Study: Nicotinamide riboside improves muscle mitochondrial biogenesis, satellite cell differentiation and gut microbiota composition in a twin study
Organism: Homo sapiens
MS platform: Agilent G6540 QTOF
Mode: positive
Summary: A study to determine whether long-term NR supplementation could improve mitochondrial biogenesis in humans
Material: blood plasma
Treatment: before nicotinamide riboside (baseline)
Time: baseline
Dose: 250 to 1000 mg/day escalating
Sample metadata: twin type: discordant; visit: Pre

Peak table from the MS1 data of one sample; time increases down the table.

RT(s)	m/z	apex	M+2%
213	435.177	6.4e2	-
213	283.175	6.2e2	-
213	301.120	6.2e2	-
213	181.133	5.6e2	-
213	337.327	5.2e2	-
213	206.045	5.0e2	-
213	248.781	4.8e2	-
213	316.318	4.8e2	-
213	996.088	4.4e2	-
213	976.116	4.4e2	-
213	415.151	3.7e2	-
213	527.434	1.3e3	-
213	285.006	1.2e3	-
213	994.096	8.2e2	-
213	408.179	7.6e2	-
213	146.080	6.8e2	-
213	394.647	6.6e2	-
213	114.065	6.3e2	-
213	269.976	5.9e2	-
213	266.753	5.3e2	-
213	172.851	4.6e2	-
213	672.524	4.5e2	-
213	986.103	4.3e2	-
213	766.309	4.1e2	-
213	199.179	3.9e2	-
214	496.340	1.3e3	-
214	376.298	1.2e3	-
214	283.007	1.2e3	-
214	600.468	1.1e3	-
214	364.142	7.9e2	-
214	143.117	7.3e2	-
214	243.134	7.0e2	-
214	758.571	6.4e2	63
214	542.514	5.2e2	-
214	308.117	5.1e2	-
214	219.069	5.0e2	-
214	464.190	4.9e2	-
214	299.140	4.7e2	-
214	258.100	4.6e2	-
214	988.103	4.3e2	-
